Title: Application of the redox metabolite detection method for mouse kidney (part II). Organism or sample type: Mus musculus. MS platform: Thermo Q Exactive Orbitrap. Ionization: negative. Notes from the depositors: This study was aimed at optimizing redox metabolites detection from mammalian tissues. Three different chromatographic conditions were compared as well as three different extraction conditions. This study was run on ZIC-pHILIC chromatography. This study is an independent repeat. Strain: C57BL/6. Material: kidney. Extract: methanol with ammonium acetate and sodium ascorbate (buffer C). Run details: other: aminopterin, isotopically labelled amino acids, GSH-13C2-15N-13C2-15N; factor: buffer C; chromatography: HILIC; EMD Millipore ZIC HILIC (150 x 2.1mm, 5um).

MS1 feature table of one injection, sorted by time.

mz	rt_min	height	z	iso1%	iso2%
456.777	20.14	9.7e4	-	-	-
342.826	20.16	6.7e5	-	-	-
464.764	20.16	4.5e5	1	8	33
140.940	20.16	2.6e5	-	-	-
504.756	20.16	2.4e5	-	-	-
586.703	20.16	1.9e5	-	-	-
564.722	20.16	1.3e5	-	-	-
708.644	20.16	1.1e5	-	-	-
548.746	20.16	8.9e4	-	-	-
626.697	20.16	8.5e4	-	-	-
588.701	20.16	8.3e4	-	-	-
216.931	20.16	7.7e4	-	-	-
830.582	20.16	7.4e4	-	-	-
602.677	20.18	1.5e5	-	-	-
344.824	20.18	1.5e5	-	-	-
520.730	20.18	1.4e5	-	-	-
147.030	20.19	9.2e4	-	-	-
846.558	20.19	8.9e4	-	-	-
522.727	20.19	8.8e4	-	-	-
480.738	20.21	3.3e5	-	-	-
862.531	20.21	1.0e5	-	-	-
71.014	20.21	9.9e4	-	-	-
740.591	20.21	8.5e4	-	-	-
304.870	20.21	8.1e4	-	-	-
94.993	20.24	7.5e5	-	-	-
398.792	20.24	4.4e5	1	2	27
482.736	20.24	1.1e5	-	-	-
109.041	20.26	1.7e5	-	-	-
618.652	20.26	1.5e5	-	-	-
580.696	20.26	1.4e5	-	-	-
536.703	20.26	1.0e5	-	-	-
116.955	20.26	9.8e4	-	-	-
878.505	20.26	7.8e4	-	-	-
620.650	20.28	7.5e4	-	-	-
880.503	20.29	9.5e4	-	-	-
756.566	20.29	8.3e4	-	-	-
458.757	20.31	1.7e5	-	-	-
552.677	20.31	1.2e5	-	-	-
538.701	20.31	8.3e4	-	-	-
238.898	20.31	7.4e4	-	-	-
554.677	20.31	7.3e4	-	-	-
596.669	20.34	2.0e5	-	-	-
116.955	20.34	1.2e5	-	-	-
498.710	20.38	1.8e5	-	-	-
94.993	20.39	7.0e5	-	-	-
872.497	20.39	9.2e4	-	-	-
894.478	20.39	8.0e4	-	-	-
772.540	20.41	8.2e4	-	-	-
874.495	20.41	7.6e4	-	-	-
652.598	20.44	1.5e5	-	-	-
95.986	20.46	2.5e5	-	-	-
139.976	20.46	2.0e5	-	-	-
300.860	20.46	7.8e4	-	-	-
200.903	20.49	4.1e5	-	-	-
118.964	20.49	2.1e5	-	-	-
116.964	20.49	1.7e5	-	-	-
116.955	20.49	1.4e5	-	-	-
636.624	20.49	9.5e4	-	-	-
106.041	20.51	2.3e5	-	-	-
109.041	20.51	1.9e5	-	-	-
134.970	20.51	1.6e5	-	-	-
536.729	20.51	1.4e5	-	-	-
240.857	20.51	1.2e5	-	-	-
137.036	20.51	7.6e4	-	-	-
696.628	20.51	7.6e4	1	42	-
714.600	20.51	7.4e4	-	-	-
512.685	20.54	5.3e5	-	-	-
74.968	20.54	4.9e5	-	-	-
376.772	20.54	3.7e5	-	-	-
634.626	20.54	1.8e5	-	-	-
650.599	20.54	1.8e5	-	-	-
237.865	20.54	1.8e5	-	-	-
614.642	20.54	1.5e5	-	-	-
850.516	20.54	8.2e4	-	-	-
378.770	20.54	7.6e4	-	-	-
474.730	20.56	2.9e5	1	8	-
162.948	20.56	6.4e5	-	-	-
298.862	20.56	3.1e5	-	-	-
218.914	20.56	1.6e5	-	-	-
174.924	20.56	1.0e5	-	-	-
872.496	20.56	8.8e4	-	-	-
910.452	20.56	7.2e4	-	-	-
294.826	20.59	4.8e5	-	-	-
260.906	20.59	3.9e5	-	-	-
514.683	20.59	2.6e5	1	3	-
432.738	20.59	2.3e5	-	-	-
568.653	20.59	1.1e5	-	-	-
750.559	20.59	9.3e4	-	-	-
790.512	20.59	8.9e4	-	-	-
788.514	20.59	7.7e4	-	-	-
674.646	20.59	7.6e4	-	-	-
538.728	20.59	7.4e4	-	-	-
612.644	20.61	2.6e5	1	12	-
430.740	20.61	5.5e5	-	-	-
436.774	20.61	4.7e5	1	7	44
254.872	20.61	2.6e5	-	-	-
476.728	20.61	1.2e5	1	21	-
398.818	20.61	1.0e5	-	-	-
392.785	20.61	9.2e4	-	-	-
890.469	20.61	8.3e4	-	-	-
752.557	20.61	8.3e4	-	-	-
199.909	20.61	7.3e4	-	-	-
116.955	20.64	1.3e5	-	-	-
570.651	20.64	8.7e4	-	-	-
774.538	20.64	8.2e4	-	-	-
172.926	20.66	6.4e5	-	-	-
342.826	20.66	6.0e5	-	-	-
496.712	20.66	4.5e5	1	9	-
398.793	20.66	4.3e5	-	-	-
338.816	20.66	4.0e5	1	6	-
320.844	20.66	3.4e5	-	-	-
360.798	20.66	3.3e5	-	-	-
480.738	20.66	3.1e5	-	-	-
122.968	20.66	2.1e5	-	-	-
416.764	20.66	2.1e5	-	-	-
420.800	20.66	2.0e5	-	-	-
382.819	20.66	1.8e5	-	-	-
116.964	20.66	1.5e5	-	-	-
464.764	20.66	1.3e5	-	-	-
344.824	20.66	1.3e5	-	-	-
482.736	20.66	1.2e5	-	-	-
734.583	20.66	1.2e5	-	-	-
598.667	20.66	1.1e5	-	-	-
602.677	20.66	1.0e5	-	-	-
262.878	20.66	9.3e4	-	-	-
400.790	20.66	8.2e4	-	-	-
520.730	20.66	7.3e4	-	-	-
712.601	20.69	1.2e5	-	-	-
116.929	20.71	3.5e5	-	-	-
574.687	20.74	9.3e4	-	-	-
143.108	20.79	7.3e5	-	-	-
143.108	20.91	7.2e5	-	-	-
84.009	20.91	5.0e5	-	-	-
